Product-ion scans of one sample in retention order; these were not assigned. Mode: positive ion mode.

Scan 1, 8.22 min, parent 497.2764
497.277/999; 441.215/268; 184.071/233; 385.152/105; 442.210/105; 421.832/82; 225.178/79; 325.157/79; 200.040/74; 283.098/72; 157.018/71; 198.819/70; 166.013/69; 235.053/69; 101.057/67; 139.042/67; 274.957/67; 481.204/67; 169.915/66; 377.177/66; 162.931/65; 495.267/65

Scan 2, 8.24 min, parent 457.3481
457.348/999; 174.148/108; 184.073/61; 236.059/58; 191.062/56; 305.815/55; 340.792/52; 325.303/51; 163.035/49; 194.019/48; 169.025/47; 157.140/46; 195.961/46; 350.229/46; 354.333/46; 109.063/45; 214.012/45; 192.952/44; 239.093/44; 386.264/44; 382.045/43; 405.080/43

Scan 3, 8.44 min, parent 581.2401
525.178/999; 397.368/955; 526.181/411; 581.243/401; 469.114/327; 173.021/274; 398.369/257; 155.013/250; 179.106/244; 337.019/244; 239.045/241; 184.075/221; 301.142/207; 393.083/205; 351.193/159; 260.044/139; 438.150/139; 266.279/124; 279.122/123; 196.981/120; 383.057/118; 109.098/116

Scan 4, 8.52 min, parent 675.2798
675.279/999; 184.071/458; 409.176/87; 471.131/57; 289.097/43; 185.081/39; 427.333/38; 159.114/33; 351.264/29; 323.208/28; 125.000/27; 510.026/26; 411.119/25; 431.931/25; 338.305/25; 361.217/25; 163.111/24; 352.184/24; 620.455/24; 349.303/24; 506.356/24; 589.254/24

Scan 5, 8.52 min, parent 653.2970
653.296/999; 369.181/604; 597.233/601; 181.024/451; 337.306/405; 227.047/273; 313.121/259; 598.240/241; 370.190/236; 367.166/191; 311.104/187; 184.070/179; 229.061/175; 283.110/153; 368.168/135; 257.053/123; 338.309/120; 599.233/109; 541.170/107; 182.025/104; 352.234/98; 337.164/94

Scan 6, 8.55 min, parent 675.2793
184.074/999; 675.275/807; 673.262/198; 409.170/115; 619.233/113; 284.163/100; 181.018/92; 123.039/89; 373.273/88; 289.134/87; 612.273/87; 239.126/86; 355.182/84; 351.249/83; 359.262/81; 471.119/79; 403.096/78; 460.241/78; 584.933/78; 430.051/77; 182.052/76; 194.160/76

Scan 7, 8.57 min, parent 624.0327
622.029/999; 540.005/106; 477.989/49; 558.015/45; 393.969/32; 624.032/29; 475.992/28; 455.986/25; 415.970/25; 331.953/24; 413.977/23; 541.006/20; 290.927/11; 289.943/11; 287.946/11; 478.988/11; 457.982/11; 351.957/10

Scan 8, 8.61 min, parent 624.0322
622.029/999; 540.005/126; 477.989/56; 558.015/39; 393.971/30; 455.985/29; 475.992/28; 624.031/27; 413.975/21; 541.006/21; 331.954/17; 415.972/17; 351.959/12; 353.954/11; 269.938/11

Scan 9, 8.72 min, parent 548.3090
313.121/999; 447.190/509; 171.118/232; 119.084/183; 283.112/168; 504.251/168; 133.065/166; 257.057/166; 314.124/164; 175.016/159; 448.195/153; 205.132/151; 227.047/139; 503.251/139; 410.012/138; 181.063/126; 176.022/123; 231.076/121; 135.082/120; 415.318/118; 385.710/113; 411.059/113

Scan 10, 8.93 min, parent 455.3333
455.332/999; 291.993/97; 360.024/95; 196.140/90; 294.178/90; 317.730/90; 178.022/87; 317.156/86; 393.124/86; 267.101/85; 353.222/85; 123.086/82; 180.118/82; 261.121/82; 323.142/81; 234.088/78; 255.089/78; 267.985/78; 315.064/78; 396.239/78; 225.945/77; 283.015/77

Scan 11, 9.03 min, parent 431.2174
431.213/999; 133.926/219; 328.179/185; 349.188/154; 198.001/142; 139.075/135; 227.097/121; 158.999/116; 149.022/113; 149.128/113; 184.071/111; 367.325/111; 136.931/110; 132.099/108; 140.066/108; 151.942/106; 308.150/104; 199.026/103; 201.121/103; 186.987/101; 195.131/99; 175.006/97

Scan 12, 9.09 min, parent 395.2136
173.008/999; 174.987/839; 158.992/789; 170.992/775; 185.007/738; 184.982/726; 313.161/585; 189.002/508; 331.171/447; 199.021/440; 198.998/372; 145.014/333; 187.002/325; 160.989/296; 176.982/286; 130.997/278; 153.019/268; 140.992/260; 167.033/248; 190.997/222; 158.973/218; 155.011/202

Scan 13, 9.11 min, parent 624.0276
622.024/999; 540.001/114; 477.985/44; 558.011/38; 393.966/30; 475.989/30; 455.981/27; 624.027/23; 415.969/19; 413.972/19; 331.951/19; 541.003/16; 289.941/11; 351.955/10

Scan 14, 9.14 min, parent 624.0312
622.029/999; 540.004/124; 477.988/57; 558.013/32; 393.969/27; 475.993/26; 331.952/26; 624.032/24; 455.986/24; 413.975/21; 415.970/17; 541.006/12; 351.959/11

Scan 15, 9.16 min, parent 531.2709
119.084/999; 529.403/298; 120.087/271; 133.064/271; 263.122/187; 125.096/141; 91.054/133; 129.053/130; 177.128/108; 157.052/105; 115.072/104; 147.115/103; 475.368/100; 101.992/97; 158.075/94; 235.133/93; 354.302/93; 135.074/89; 195.133/89; 285.185/89; 419.809/89; 144.098/87

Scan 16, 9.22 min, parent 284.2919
284.291/999; 282.221/115; 116.105/105; 134.098/70; 135.078/63; 238.876/63; 210.127/60; 215.890/57; 105.069/53; 177.114/50; 203.888/50; 125.115/48; 243.925/47; 234.895/46; 187.001/45; 197.108/43; 172.164/42; 103.072/41; 167.086/40; 282.097/40; 97.062/40; 135.117/40

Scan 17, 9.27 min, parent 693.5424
184.071/999; 138.052/295; 264.265/271; 204.083/142; 186.071/118; 144.061/113; 185.074/113; 518.490/109; 265.270/106; 168.063/104; 536.497/102; 252.265/92; 139.060/50; 282.277/47; 520.497/47; 145.049/44; 506.479/41; 507.479/38; 538.520/34; 162.903/33; 164.929/31; 266.276/30

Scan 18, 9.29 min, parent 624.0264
622.023/999; 540.000/124; 477.983/61; 558.010/45; 393.965/34; 455.981/33; 475.987/32; 624.026/25; 413.972/21; 415.967/18; 541.003/18; 331.950/15; 351.954/13; 289.939/11; 333.944/10

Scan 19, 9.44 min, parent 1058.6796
572.523/999; 554.511/548; 573.527/349; 555.514/275; 282.279/150; 536.499/143; 574.528/89; 265.253/83; 300.286/70; 264.267/52; 537.505/42; 301.300/42; 572.604/41; 283.281/41; 145.049/36; 519.491/36; 344.276/33; 163.057/33; 536.579/32; 252.272/31; 538.499/31; 555.593/29

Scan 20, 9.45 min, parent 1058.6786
572.521/999; 554.511/632; 573.527/393; 282.277/251; 555.516/193; 536.502/189; 300.291/164; 574.529/94; 537.503/80; 556.519/79; 272.255/71; 283.282/52; 318.302/52; 314.268/51; 264.267/48; 519.499/38; 506.492/34; 734.576/30; 573.645/30; 344.285/28; 735.576/28; 265.260/27

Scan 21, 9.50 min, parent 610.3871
425.386/999; 426.387/417; 155.006/238; 173.014/132; 438.380/100; 184.065/86; 439.378/76; 184.018/75; 109.095/73; 426.444/72; 238.932/70; 260.042/68; 197.024/65; 197.915/61; 227.046/58; 253.117/58; 281.248/58; 198.225/57; 178.078/56; 581.131/56; 106.052/55; 316.238/53

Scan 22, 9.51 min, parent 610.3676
425.372/999; 426.377/363; 155.000/293; 184.061/201; 438.366/148; 98.978/123; 173.012/100; 123.109/93; 427.376/84; 505.333/61; 186.001/58; 351.336/57; 440.206/50; 204.084/50; 313.082/44; 425.849/42; 127.993/41; 173.036/41; 475.761/41; 196.822/41; 177.097/40; 265.209/39

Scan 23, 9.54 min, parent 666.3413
621.287/999; 622.002/434; 622.286/265; 184.063/131; 623.008/126; 623.303/118; 339.202/117; 557.180/114; 433.136/102; 173.983/96; 625.656/93; 558.833/88; 329.165/87; 558.997/82; 662.823/79; 175.005/78; 631.429/77; 519.320/75; 271.160/74; 417.193/74; 565.229/74; 351.248/71

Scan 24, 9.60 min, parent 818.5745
184.070/999; 633.572/265; 185.073/103; 634.569/88; 631.553/57; 816.556/47; 339.277/42; 124.996/36; 352.277/36; 265.247/35; 187.077/30; 635.572/28; 104.102/28; 109.096/25; 674.608/23; 457.463/22; 506.355/22; 761.444/22; 266.249/22; 383.327/20; 341.292/19; 641.495/19

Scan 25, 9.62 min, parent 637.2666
581.206/999; 525.147/395; 393.064/388; 637.266/361; 582.212/313; 337.004/312; 526.152/190; 583.210/126; 469.085/115; 147.107/94; 239.030/82; 470.098/62; 338.009/60; 394.065/51; 295.091/40; 581.330/39; 161.122/37; 133.113/35; 117.063/35; 527.149/30; 133.093/30; 227.027/30

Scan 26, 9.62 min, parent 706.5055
526.451/999; 282.262/877; 544.461/595; 264.255/452; 300.270/428; 184.063/361; 527.455/330; 508.443/239; 283.262/191; 254.229/168; 244.212/167; 236.223/164; 318.279/155; 490.442/153; 316.231/122; 509.440/121; 545.461/117; 204.072/107; 378.284/103; 252.255/95; 265.253/89; 685.532/84

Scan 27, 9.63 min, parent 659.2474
659.247/999; 184.062/129; 583.208/40; 264.253/34; 361.193/32; 391.140/30; 301.295/28; 639.271/27; 309.108/27; 402.345/27; 274.069/26; 483.298/25; 525.000/25; 172.105/25; 418.716/25; 501.304/25; 332.107/24; 223.995/23; 233.139/23; 396.700/22; 283.076/22; 344.264/22

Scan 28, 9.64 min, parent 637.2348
581.178/999; 393.043/373; 525.122/347; 336.986/322; 637.234/298; 582.181/296; 526.124/101; 147.100/88; 469.064/87; 583.184/62; 239.019/62; 394.044/50; 337.989/45; 295.076/26; 470.068/21; 527.128/17; 189.142/16; 449.098/15; 584.183/15; 395.047/15; 148.102/14; 174.996/14

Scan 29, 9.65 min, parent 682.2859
582.181/999; 638.236/770; 581.177/631; 583.184/392; 637.232/364; 526.123/336; 393.041/300; 525.120/294; 639.237/259; 336.986/234; 394.045/133; 337.994/98; 584.187/97; 527.129/78; 640.239/77; 582.253/64; 469.064/64; 470.069/60; 240.030/53; 239.022/51; 119.068/50; 148.103/50

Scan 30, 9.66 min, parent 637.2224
581.166/999; 393.034/442; 525.110/441; 336.979/407; 637.220/311; 582.167/309; 526.112/94; 147.097/83; 469.054/82; 394.036/70; 239.014/63; 583.170/54; 337.981/44; 295.069/32; 527.112/18; 162.993/16; 189.138/16; 470.056/16; 227.016/13; 449.086/13; 260.957/12; 338.983/11

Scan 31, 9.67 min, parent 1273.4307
637.220/999; 638.222/309; 581.164/283; 582.167/83; 639.223/55; 525.109/24; 583.170/16; 393.032/12

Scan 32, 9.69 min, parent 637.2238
581.166/999; 393.034/494; 336.979/464; 525.110/461; 582.168/382; 637.220/324; 526.113/116; 147.097/97; 469.055/96; 394.037/77; 239.015/61; 337.981/55; 583.170/55; 295.069/31; 162.994/19; 527.114/18; 470.057/18; 189.138/16; 260.957/16; 227.016/14; 412.999/13; 449.088/13

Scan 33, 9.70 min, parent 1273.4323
637.220/999; 581.164/367; 638.222/349; 582.167/117; 639.224/71; 525.109/34; 583.168/21; 393.034/16; 640.226/12

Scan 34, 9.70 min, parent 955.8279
637.219/999; 581.165/785; 638.222/362; 582.168/253; 525.109/123; 393.032/88; 639.224/84; 583.170/49; 336.978/44; 526.113/35; 640.225/15; 469.055/15; 394.035/12; 239.016/10

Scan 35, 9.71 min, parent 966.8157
637.218/999; 659.197/839; 581.164/568; 638.221/361; 660.199/354; 582.167/174; 525.108/133; 639.224/91; 661.200/82; 393.032/81; 583.167/57; 336.977/49; 659.284/46; 526.106/37; 662.207/27; 582.241/23; 643.200/23; 239.011/17; 640.232/17; 677.192/15; 655.237/15; 527.114/14

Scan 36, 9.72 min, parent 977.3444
659.223/999; 660.228/404; 637.243/132; 661.232/119; 581.185/77; 638.249/68; 582.186/39; 662.238/32; 932.410/29; 434.933/23; 678.243/22; 341.187/21; 659.140/21; 686.185/20; 568.504/20; 162.062/19; 529.949/19; 342.275/18; 637.371/18; 677.230/18; 612.164/18; 622.133/18

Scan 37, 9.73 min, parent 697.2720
659.224/999; 660.228/242; 581.187/230; 637.245/129; 638.245/103; 525.131/61; 184.057/56; 582.193/45; 204.069/39; 393.051/36; 147.099/32; 659.316/30; 639.243/30; 583.194/29; 336.990/27; 677.233/22; 391.125/21; 186.059/19; 526.132/17; 138.047/16; 111.038/16; 663.236/16

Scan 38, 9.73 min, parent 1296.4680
659.223/999; 660.226/308; 661.231/158; 638.242/124; 162.059/113; 138.045/92; 719.571/90; 264.244/89; 582.187/89; 291.003/75; 604.017/75; 161.009/73; 617.047/73; 139.046/71; 658.060/70; 391.120/68; 620.379/68; 158.947/65; 184.055/65; 595.217/63; 266.972/62; 369.328/62

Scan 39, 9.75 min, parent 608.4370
184.065/999; 608.435/259; 185.069/219; 425.381/119; 104.102/106; 173.014/78; 124.995/66; 193.072/58; 155.005/48; 426.384/44; 274.076/43; 590.426/40; 591.430/40; 215.049/38; 260.109/38; 375.708/38; 138.162/37; 139.105/37; 313.205/37; 177.085/36; 107.081/35; 199.032/35

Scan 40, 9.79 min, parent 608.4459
184.068/999; 104.104/276; 608.450/257; 426.389/106; 185.071/89; 425.389/81; 590.432/77; 98.981/75; 550.347/68; 264.265/67; 258.097/66; 124.998/56; 238.123/56; 243.124/55; 499.253/55; 156.051/55; 179.098/55; 73.900/53; 289.143/53; 139.057/51; 241.119/51; 438.380/51

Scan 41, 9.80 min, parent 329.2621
184.067/999; 236.231/476; 264.260/390; 124.995/221; 228.224/113; 265.267/110; 185.070/96; 232.854/95; 237.231/86; 126.007/77; 231.919/75; 95.084/74; 184.197/68; 166.117/67; 185.944/63; 186.069/63; 236.275/63; 123.081/62; 123.107/61; 200.134/61; 253.910/61; 96.082/59

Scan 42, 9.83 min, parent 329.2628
184.069/999; 124.996/435; 264.263/435; 236.231/322; 327.223/117; 166.054/87; 185.073/83; 149.067/73; 159.114/68; 232.905/67; 183.952/66; 287.225/66; 159.011/61; 164.155/61; 174.986/61; 186.981/60; 152.942/60; 225.890/59; 243.178/58; 149.127/57; 185.882/57; 143.981/56

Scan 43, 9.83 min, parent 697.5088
514.447/999; 638.438/627; 146.978/493; 515.452/367; 184.068/293; 659.270/281; 639.443/280; 697.509/259; 492.464/154; 516.456/131; 657.251/115; 522.511/97; 124.998/82; 514.524/75; 659.333/74; 186.064/65; 493.466/65; 299.061/60; 640.446/60; 138.056/58; 474.459/57; 513.920/56

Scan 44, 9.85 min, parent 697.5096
638.436/999; 514.448/953; 697.505/638; 515.451/563; 146.978/493; 639.442/422; 659.271/343; 514.497/291; 335.206/270; 581.231/197; 138.050/179; 151.101/173; 204.078/159; 186.074/157; 492.462/150; 640.447/150; 178.127/138; 252.225/138; 448.770/134; 475.460/134; 278.278/129; 279.268/125

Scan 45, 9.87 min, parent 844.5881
184.068/999; 659.579/453; 660.584/321; 661.592/119; 185.070/105; 123.114/92; 321.310/90; 97.100/84; 657.575/75; 352.276/74; 395.342/70; 703.483/63; 583.457/60; 701.497/60; 282.104/59; 841.554/59; 155.006/58; 264.244/57; 410.358/57; 341.291/51; 522.773/51; 265.252/50

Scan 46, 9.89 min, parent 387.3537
184.069/999; 109.100/323; 95.083/305; 387.354/293; 147.114/282; 301.283/282; 159.115/234; 175.144/231; 161.130/195; 135.112/193; 173.128/192; 274.254/183; 121.098/174; 137.126/160; 222.033/156; 257.997/154; 252.984/147; 164.001/140; 235.052/131; 142.016/126; 123.113/121; 343.169/121

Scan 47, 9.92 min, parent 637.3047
184.073/999; 581.241/475; 393.087/363; 337.023/277; 582.244/260; 394.087/158; 525.183/158; 583.248/138; 637.299/135; 635.474/134; 353.188/121; 258.111/105; 327.056/103; 634.479/103; 616.464/99; 457.088/98; 104.104/95; 149.027/95; 204.093/92; 429.177/91; 527.197/91; 186.075/89

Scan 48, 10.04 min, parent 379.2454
184.074/999; 125.002/225; 219.201/177; 185.075/162; 205.051/158; 260.239/156; 159.000/152; 224.965/152; 222.963/140; 199.937/137; 293.193/132; 181.030/123; 262.068/122; 242.015/117; 269.002/117; 262.252/116; 214.963/114; 168.034/113; 239.993/112; 192.171/106; 272.010/106; 294.088/104

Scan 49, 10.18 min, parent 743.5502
560.489/999; 684.478/585; 743.550/520; 561.491/340; 685.481/280; 146.978/189; 562.493/119; 184.069/83; 538.508/60; 686.486/59; 300.282/32; 104.102/31; 539.514/19; 563.500/18; 206.051/17; 293.202/16; 603.515/15; 685.607/14; 640.443/13; 604.526/13; 282.274/12; 185.073/11

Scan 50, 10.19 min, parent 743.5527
560.490/999; 684.479/667; 743.552/575; 561.494/384; 146.978/247; 685.482/231; 562.496/77; 184.069/52; 538.506/50; 686.487/50; 539.508/24; 687.491/18; 300.285/17; 684.569/17; 282.275/17; 540.521/15; 561.583/13; 685.570/12; 359.246/12; 293.206/11; 147.982/11; 279.265/11

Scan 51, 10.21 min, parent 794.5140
611.452/999; 735.441/679; 184.070/572; 612.456/493; 794.515/426; 736.446/384; 613.465/188; 146.980/138; 737.446/137; 606.542/99; 185.074/70; 735.543/56; 614.466/50; 560.485/43; 615.473/41; 757.532/38; 738.450/37; 124.998/34; 265.244/33; 655.468/33; 186.073/33; 611.591/32

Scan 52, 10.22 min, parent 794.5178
611.454/999; 184.070/628; 735.444/552; 612.456/357; 794.516/316; 736.448/263; 146.978/170; 613.463/124; 737.457/114; 185.072/93; 606.538/72; 614.470/70; 607.544/51; 605.540/51; 179.141/49; 615.480/49; 737.521/39; 305.975/39; 441.233/39; 736.596/34; 479.209/34; 121.096/27

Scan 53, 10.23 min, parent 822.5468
184.070/999; 639.485/496; 822.547/283; 763.476/230; 640.489/210; 146.980/207; 764.479/156; 641.493/149; 634.566/130; 633.571/128; 638.472/114; 283.997/108; 637.464/101; 820.530/92; 761.471/84; 762.469/82; 185.075/80; 765.473/73; 538.513/72; 640.589/65; 560.242/63; 164.009/55

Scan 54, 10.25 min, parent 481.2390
481.242/999; 184.069/113; 339.285/75; 111.117/71; 219.055/66; 306.051/66; 465.277/66; 230.012/65; 126.978/64; 309.108/64; 404.084/64; 206.985/63; 142.998/62; 361.001/62; 426.182/62; 247.237/61; 299.084/61; 234.149/60; 97.059/59; 259.124/59; 424.129/58; 158.999/57

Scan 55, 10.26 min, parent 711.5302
528.466/999; 652.458/708; 653.458/457; 711.532/376; 529.470/364; 146.979/353; 264.265/222; 168.064/182; 184.072/157; 282.273/155; 204.085/149; 313.277/141; 193.201/112; 383.238/109; 151.104/107; 140.064/103; 654.461/103; 397.193/101; 416.111/101; 482.277/99; 525.314/99; 185.068/96

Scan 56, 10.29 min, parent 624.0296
622.025/999; 540.001/143; 477.985/55; 558.012/50; 393.967/38; 475.989/31; 455.983/29; 624.030/28; 413.972/27; 415.969/21; 541.003/16; 331.948/15; 289.940/11; 351.955/10

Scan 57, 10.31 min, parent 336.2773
184.073/999; 124.998/522; 250.250/451; 264.270/128; 251.260/118; 110.147/95; 109.104/80; 155.991/76; 91.054/75; 215.095/75; 196.084/74; 280.083/74; 135.115/73; 216.082/73; 334.217/71; 296.145/70; 250.170/68; 148.109/65; 236.246/65; 256.263/65; 95.068/62; 149.022/62

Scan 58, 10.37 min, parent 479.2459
479.244/999; 339.269/157; 337.257/114; 182.089/96; 109.098/81; 181.074/76; 424.214/74; 296.012/72; 299.943/72; 309.280/71; 259.941/69; 124.084/68; 250.017/67; 264.257/66; 250.828/65; 105.905/64; 252.149/64; 105.107/63; 136.925/62; 288.202/60; 297.962/60; 384.889/60

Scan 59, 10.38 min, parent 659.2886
659.288/999; 184.065/38; 639.314/17; 294.147/16; 583.251/16; 210.077/15; 104.112/13; 597.426/13; 203.174/12; 632.019/12; 165.022/12; 176.137/12; 333.175/12; 361.255/12; 638.323/12; 516.449/11; 647.631/11; 147.012/11; 222.182/11; 298.152/11; 126.046/11; 346.879/11

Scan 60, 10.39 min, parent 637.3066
637.310/999; 165.021/775; 353.168/760; 354.172/613; 581.250/485; 525.195/458; 297.110/428; 184.062/376; 241.050/347; 582.248/300; 229.086/192; 526.196/187; 393.069/176; 242.053/174; 351.197/162; 583.261/162; 265.260/147; 295.211/144; 582.782/142; 173.026/135; 314.072/133; 389.816/129

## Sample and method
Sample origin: Homo sapiens
Acquired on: maXis
Study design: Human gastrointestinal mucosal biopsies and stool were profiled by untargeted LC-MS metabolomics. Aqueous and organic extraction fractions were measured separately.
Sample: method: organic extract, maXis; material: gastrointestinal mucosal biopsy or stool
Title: Human dataset
Keywords: Human, Gastrointestinal tract
Repository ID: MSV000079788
